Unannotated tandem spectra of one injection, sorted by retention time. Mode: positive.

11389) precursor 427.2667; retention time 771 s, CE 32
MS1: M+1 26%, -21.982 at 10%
81.0705 <1>
319.1237 <1>
324.2003 <1>
389.1443 <1>
391.1494 <1>
395.1398 <1>
408.7155 <1>
417.7195 <1>
427.2688 <100>

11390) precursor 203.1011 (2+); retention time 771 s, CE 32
56.9650 <10>
72.9369 <5>
84.9599 <17>
107.0487 <5>
108.9412 <6>
110.9567 <16>
129.0702 <5>
133.0649 <8>
133.1008 <5>
138.9518 <8>
139.0406 <4>
143.0858 <9>
147.0806 <9>
150.0515 <5>
152.0483 <4>
156.9629 <19>
157.1010 <13>
159.0570 <8>
161.0109 <4>
161.0959 <8>
165.0953 <6>
170.9521 <6>
171.0645 <6>
174.0991 <18>
175.1128 <4>
178.0833 <18>
178.5831 <4>
183.1047 <7>
185.0968 <45>
187.0882 <100>
187.5899 <17>
189.0161 <13>
194.0958 <14>
196.0938 <87>
196.5952 <17>
205.0983 <8>

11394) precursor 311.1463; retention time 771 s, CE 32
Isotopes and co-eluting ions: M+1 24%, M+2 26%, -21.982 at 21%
267.1556 <2>
311.1464 <100>

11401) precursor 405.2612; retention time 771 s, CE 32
56.9641 <2>
165.0212 <2>
171.0680 <2>
177.0217 <5>
183.0333 <2>
183.1010 <1>
195.0327 <5>
247.1086 <3>
259.0634 <4>
265.1154 <8>
273.0804 <8>
277.0724 <3>
283.1242 <3>
291.0906 <12>
319.1578 <1>
355.1559 <4>
373.1689 <100>
374.1728 <2>
387.2539 <2>
391.1792 <90>
392.1821 <1>
405.2630 <9>

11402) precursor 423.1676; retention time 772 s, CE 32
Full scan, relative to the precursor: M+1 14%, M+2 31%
185.0109 <5>
197.0085 <4>
203.0241 <4>
219.0323 <6>
221.0473 <12>
237.0404 <5>
241.0516 <4>
249.0777 <9>
277.0742 <7>
291.0524 <9>
295.0854 <9>
319.1214 <37>
337.1312 <63>
373.1534 <12>
391.1428 <100>
391.7369 <3>
409.1629 <44>

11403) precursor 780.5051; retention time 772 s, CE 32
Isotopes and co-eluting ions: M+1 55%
110.0716 <8>
117.1312 <6>
780.5043 <100>

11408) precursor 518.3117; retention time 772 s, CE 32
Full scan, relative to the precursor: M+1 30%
81.0703 <1>
188.0715 <1>
189.0802 <1>
244.1403 <2>
258.1473 <2>
259.1588 <3>
328.2306 <2>
454.2970 <4>
472.3058 <2>
500.2953 <4>
518.3121 <100>

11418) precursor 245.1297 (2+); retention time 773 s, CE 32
55.0542 <13>
62.0603 <21>
70.0652 <13>
71.0857 <20>
83.0855 <13>
84.9594 <26>
99.0801 <16>
113.0342 <28>
118.9808 <10>
120.0808 <13>
183.0124 <10>
183.9126 <100>
185.9285 <13>
196.0943 <19>
198.9658 <16>
199.0238 <11>
199.9436 <36>
201.0244 <46>
201.9221 <20>
202.8755 <15>
202.9278 <10>
203.8806 <13>
203.9377 <10>
212.9439 <12>
213.9594 <21>
216.9787 <17>
217.0302 <17>
217.9544 <45>
218.8673 <41>
220.8851 <34>
227.2557 <18>
230.9201 <15>
231.0388 <59>
231.9704 <23>
248.9300 <10>
440.6003 <9>

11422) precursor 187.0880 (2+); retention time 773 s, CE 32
56.9652 <10>
67.0545 <13>
81.0701 <7>
84.9602 <12>
89.9400 <7>
90.9034 <26>
95.0847 <5>
99.0804 <7>
100.9908 <14>
102.9472 <7>
106.9434 <9>
108.9586 <21>
109.1008 <31>
113.0191 <8>
115.0059 <7>
119.9505 <9>
122.9295 <100>
123.9293 <12>
126.9260 <6>
131.0859 <11>
136.9552 <9>
140.9403 <82>
141.0148 <17>
145.0172 <7>
145.1019 <14>
154.9627 <13>
155.0371 <18>
155.1073 <6>
159.0130 <9>
159.0840 <6>
159.1163 <8>
173.0115 <26>
173.0484 <76>
173.1183 <8>
191.0580 <24>
205.0113 <6>

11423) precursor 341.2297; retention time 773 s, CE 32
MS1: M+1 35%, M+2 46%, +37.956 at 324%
318.2229 <5>
323.2121 <10>
341.2341 <100>

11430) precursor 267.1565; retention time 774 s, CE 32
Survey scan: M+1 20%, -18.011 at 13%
80.9473 <2>
84.9588 <2>
99.9786 <2>
106.9637 <2>
222.8850 <3>
235.1667 <6>
267.1551 <100>

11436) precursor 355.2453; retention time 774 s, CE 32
88.7899 <99>
302.7785 <100>
313.1371 <89>

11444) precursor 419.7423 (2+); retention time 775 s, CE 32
75.6100 <4>
82.9327 <4>
100.6587 <5>
135.3960 <5>
161.5100 <4>
247.0610 <8>
262.0281 <20>
265.0762 <16>
280.0454 <10>
288.0479 <6>
316.1117 <4>
355.1575 <26>
370.1313 <54>
373.1675 <100>
374.1773 <12>
387.1598 <8>
388.1410 <43>
391.1777 <38>
392.1860 <12>
392.7285 <5>
401.2264 <9>
401.7221 <11>
402.1480 <7>
405.1936 <6>
406.1534 <7>
410.2352 <11>
410.7358 <24>
411.2323 <5>
419.7403 <17>
692.0652 <5>

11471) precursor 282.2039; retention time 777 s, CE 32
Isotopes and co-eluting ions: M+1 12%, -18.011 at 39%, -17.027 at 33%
58.8948 <2>
84.9593 <5>
105.1278 <2>
192.1824 <2>
194.1014 <3>
198.0992 <4>
211.1097 <3>
212.1132 <6>
238.1674 <3>
250.1778 <100>
253.8819 <5>
264.1833 <6>

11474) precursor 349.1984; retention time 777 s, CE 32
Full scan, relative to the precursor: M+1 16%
215.1425 <1>
272.9816 <2>
299.2000 <1>
349.1977 <100>

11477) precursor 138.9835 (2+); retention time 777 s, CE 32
65.6098 <90>
81.3457 <100>
90.2035 <100>

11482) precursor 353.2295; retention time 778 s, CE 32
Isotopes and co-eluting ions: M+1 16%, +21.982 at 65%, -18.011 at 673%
160.8518 <2>
190.9012 <2>
265.0113 <2>
303.2280 <6>
321.2318 <6>
338.9247 <2>
353.2329 <100>

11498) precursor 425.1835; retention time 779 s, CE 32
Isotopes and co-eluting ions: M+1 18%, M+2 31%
60.0014 <4>
60.0448 <5>
84.0821 <5>
170.9971 <7>
174.9916 <11>
185.0106 <5>
189.0056 <11>
192.9983 <4>
221.0472 <7>
227.0413 <4>
249.0859 <5>
263.0642 <4>
281.0789 <15>
295.0838 <5>
297.0957 <7>
302.7864 <5>
303.1011 <7>
309.0946 <5>
321.1172 <18>
323.1156 <6>
337.1342 <6>
339.1301 <25>
371.1357 <10>
375.1854 <5>
377.1259 <8>
378.1346 <15>
389.1414 <35>
391.1415 <11>
393.1335 <42>
411.1673 <100>

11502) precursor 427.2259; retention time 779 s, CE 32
201.0522 <100>
409.1945 <83>
413.1563 <54>

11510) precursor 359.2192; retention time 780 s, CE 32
341.2004 <100>

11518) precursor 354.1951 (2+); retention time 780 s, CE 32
71.0856 <6>
91.0545 <4>
99.0802 <5>
105.0700 <3>
129.0696 <3>
133.0651 <3>
143.0854 <3>
147.0802 <3>
155.0853 <4>
157.1011 <3>
167.0848 <7>
177.0221 <4>
183.1154 <6>
185.0964 <15>
195.0319 <5>
201.1269 <8>
203.1060 <3>
203.1437 <4>
215.1433 <7>
219.1381 <3>
233.1540 <4>
247.1053 <4>
259.0643 <3>
263.1801 <4>
265.1138 <6>
281.1894 <13>
299.2003 <35>
300.2035 <6>
317.2110 <43>
318.2145 <7>
356.1609 <3>
373.1684 <100>
374.1727 <15>
391.1791 <73>
392.1822 <12>
405.1953 <5>

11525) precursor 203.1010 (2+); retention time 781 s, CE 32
81.0703 <7>
84.9598 <10>
91.0543 <10>
95.0498 <5>
105.0701 <22>
107.0491 <6>
110.9570 <9>
119.0857 <16>
121.0645 <10>
129.0701 <16>
131.0865 <5>
133.0651 <27>
133.1006 <9>
135.0804 <5>
138.9525 <5>
143.0858 <24>
145.0662 <4>
147.0808 <42>
147.1180 <5>
156.9631 <10>
157.0666 <5>
157.1022 <29>
159.0813 <9>
161.0972 <24>
161.1331 <19>
167.0852 <9>
174.0999 <7>
175.1127 <12>
178.0842 <9>
185.0967 <100>
185.1314 <9>
187.0878 <40>
187.5891 <8>
189.0189 <6>
196.0933 <34>
196.5956 <6>

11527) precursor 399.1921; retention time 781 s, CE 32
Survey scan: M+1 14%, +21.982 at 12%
57.0698 <1>
71.0856 <5>
91.0545 <2>
99.0803 <2>
105.0708 <1>
119.0860 <2>
147.0840 <1>
167.0851 <2>
201.1288 <2>
217.1999 <2>
247.0697 <1>
261.1842 <4>
265.0829 <5>
267.0753 <2>
283.0964 <5>
291.0911 <1>
299.2008 <2>
327.1133 <4>
355.1412 <2>
358.2607 <1>
361.1744 <8>
363.1736 <3>
379.1865 <34>
381.1860 <24>
381.2906 <3>
397.1968 <100>

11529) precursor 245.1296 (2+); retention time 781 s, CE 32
56.9650 <12>
71.0855 <11>
84.9596 <19>
99.0806 <68>
113.0352 <12>
131.0861 <8>
133.1021 <7>
155.0382 <7>
173.0489 <37>
174.0999 <13>
178.0838 <8>
183.9122 <41>
187.0885 <86>
187.5891 <15>
191.0602 <8>
196.0930 <100>
196.5954 <16>
199.0211 <8>
199.9435 <11>
201.0240 <25>
201.9205 <10>
202.8727 <12>
203.1017 <13>
203.8788 <9>
205.0987 <7>
213.9585 <14>
215.0381 <7>
217.9547 <21>
218.8681 <25>
220.8839 <17>
223.1344 <46>
223.6355 <10>
231.0356 <31>
373.1703 <59>
374.1720 <11>
391.1783 <28>

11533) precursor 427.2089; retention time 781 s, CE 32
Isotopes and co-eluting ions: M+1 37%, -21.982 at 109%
241.7893 <10>
281.0839 <29>
301.1140 <11>
319.1168 <36>
323.1163 <32>
337.1322 <40>
341.1259 <33>
371.1282 <22>
373.1406 <11>
389.1425 <76>
391.1402 <100>
395.1373 <70>
408.7115 <13>
413.1613 <18>

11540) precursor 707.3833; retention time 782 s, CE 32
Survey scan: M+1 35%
54.0040 <2>
56.9649 <2>
82.9054 <2>
177.0215 <3>
195.0333 <2>
247.1032 <4>
263.0953 <2>
265.1131 <6>
281.1062 <2>
283.1246 <3>
301.1470 <2>
302.7693 <3>
355.1582 <34>
373.1686 <100>
373.2790 <3>
391.1791 <78>
391.2962 <3>
405.1954 <6>
409.1915 <2>
475.0446 <2>
682.0825 <2>
689.3833 <7>
707.3912 <79>

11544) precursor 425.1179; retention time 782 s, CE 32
75.8946 <6>
81.0716 <7>
90.0925 <13>
185.1382 <6>
281.0817 <21>
303.1048 <14>
319.0960 <11>
321.1136 <38>
339.1253 <49>
371.1313 <24>
389.1422 <85>
393.1401 <100>
411.1630 <15>

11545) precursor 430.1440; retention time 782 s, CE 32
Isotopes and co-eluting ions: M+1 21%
51.9408 <33>
52.0468 <24>
81.0706 <40>
123.0762 <28>
189.1521 <30>
201.1514 <100>
202.0876 <28>
205.1599 <34>
247.1575 <98>
258.2227 <39>
260.1644 <54>
303.2212 <69>
319.0614 <39>
329.0485 <91>
361.6818 <31>
384.2977 <60>
386.1544 <82>

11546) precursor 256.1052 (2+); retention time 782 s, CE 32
57.1152 <6>
80.9482 <10>
84.9598 <19>
88.0752 <9>
125.0272 <20>
139.0423 <8>
166.9462 <23>
167.9201 <7>
168.9253 <55>
178.9133 <9>
182.9404 <16>
183.8790 <7>
183.9127 <26>
185.9281 <33>
186.9367 <56>
196.0939 <15>
196.9202 <77>
196.9573 <100>
197.9281 <7>
200.9513 <7>
201.9235 <8>
203.9398 <49>
204.9443 <7>
210.9372 <21>
214.0079 <8>
214.9316 <27>
214.9713 <11>
225.9614 <10>
227.9363 <8>
233.0550 <6>
241.9436 <28>
241.9944 <23>
242.0418 <9>
242.9327 <9>

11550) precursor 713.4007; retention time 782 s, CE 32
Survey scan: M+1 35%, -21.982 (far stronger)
150.6914 <68>
379.1812 <100>

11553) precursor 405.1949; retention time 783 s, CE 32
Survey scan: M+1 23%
56.9642 <2>
83.0476 <3>
139.1126 <3>
169.1013 <3>
171.0716 <3>
177.0245 <5>
183.1042 <10>
187.1140 <2>
195.0306 <3>
205.1228 <12>
223.1335 <5>
247.1016 <5>
265.1129 <5>
351.1962 <4>
355.1579 <23>
369.1074 <2>
369.2064 <5>
373.1687 <100>
387.2089 <6>
391.1793 <89>
391.2955 <4>
405.1933 <24>

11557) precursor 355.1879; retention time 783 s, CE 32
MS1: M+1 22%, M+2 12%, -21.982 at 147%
313.1402 <1>
355.1874 <100>

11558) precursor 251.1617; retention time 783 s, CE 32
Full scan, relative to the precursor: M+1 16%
80.9477 <14>
84.9603 <9>
98.9843 <100>
99.0802 <11>
116.9856 <14>
143.0015 <8>
149.0242 <10>
158.9958 <8>
161.0116 <28>
173.0116 <48>
174.9942 <10>
188.9700 <18>
191.0235 <11>
191.0622 <8>
206.9815 <23>
209.1334 <7>
218.9771 <9>
219.0174 <13>
219.0584 <9>
236.9906 <18>

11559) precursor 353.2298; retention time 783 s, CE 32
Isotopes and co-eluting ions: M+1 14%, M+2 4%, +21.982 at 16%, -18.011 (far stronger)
84.9588 <1>
274.9766 <1>
353.2312 <100>

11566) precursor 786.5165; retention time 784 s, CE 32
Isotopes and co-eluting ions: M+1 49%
62.0487 <3>
81.0711 <4>
208.1333 <4>
434.2934 <11>
452.3073 <4>
750.4933 <5>
768.4871 <16>
786.5136 <100>

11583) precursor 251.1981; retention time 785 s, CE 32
80.9476 <11>
84.9586 <11>
85.0996 <8>
95.0841 <11>
98.9844 <100>
99.0789 <9>
113.0947 <8>
116.9841 <7>
139.0708 <9>
142.9980 <14>
149.0240 <47>
158.9924 <11>
161.0116 <36>
172.9798 <7>
173.0102 <48>
173.0396 <11>
174.9900 <12>
177.0533 <8>
188.9680 <16>
196.1204 <7>
205.0055 <7>
206.9763 <26>
218.9750 <15>
219.0150 <15>
219.0553 <11>
233.1473 <8>
236.9869 <24>

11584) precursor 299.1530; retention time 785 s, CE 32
84.9609 <1>
91.0551 <2>
95.0860 <1>
117.0703 <1>
129.0699 <1>
147.0819 <1>
159.0800 <1>
167.0857 <1>
169.1008 <2>
185.0963 <2>
187.1121 <1>
211.1047 <2>
215.1441 <3>
237.1160 <3>
239.1310 <1>
253.8493 <1>
255.1245 <7>
255.8662 <1>
267.1276 <30>
271.8655 <1>
281.1922 <4>
283.0449 <2>
285.0288 <2>
285.1376 <100>
285.8629 <2>

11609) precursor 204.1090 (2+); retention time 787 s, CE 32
58.7940 <11>
66.4998 <13>
84.0443 <28>
84.9593 <20>
112.8632 <14>
115.0756 <25>
125.9622 <38>
126.0550 <100>
134.0617 <21>
143.9730 <61>
158.1189 <16>
161.9834 <20>
175.1072 <21>
175.9624 <68>
187.9782 <25>
188.0963 <50>
189.9767 <95>
190.9975 <24>
197.1015 <56>
204.1116 <26>
367.1866 <15>

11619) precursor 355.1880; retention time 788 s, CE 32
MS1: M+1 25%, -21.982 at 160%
313.1386 <1>
355.1877 <100>

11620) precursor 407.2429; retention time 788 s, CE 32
56.9638 <1>
71.0841 <3>
99.0800 <3>
171.0703 <1>
183.1157 <1>
185.0091 <1>
185.0481 <1>
189.0050 <1>
211.1122 <1>
213.1266 <1>
217.1207 <1>
227.1443 <3>
229.1210 <4>
239.1052 <1>
245.1522 <2>
249.0804 <4>
255.1376 <8>
261.0785 <2>
267.0905 <9>
273.1490 <5>
279.0896 <2>
285.0932 <1>
293.1050 <1>
325.2167 <4>
327.2346 <3>
339.1630 <1>
343.2310 <3>
353.2122 <9>
357.1738 <24>
371.2218 <21>
375.1849 <100>
389.1985 <3>
393.1953 <78>

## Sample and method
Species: Homo sapiens
Acquired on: Thermo Q Exactive HF-X Orbitrap
Sample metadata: material: seminal plasma; birth outcome: Not-live birth; clinical group: low semen quality; seminal quality: LSQ; chromatography: Reversed phase; Acquity UPLC HSS T3 C18 (100 x 2.1mm, 1.8um)
Title: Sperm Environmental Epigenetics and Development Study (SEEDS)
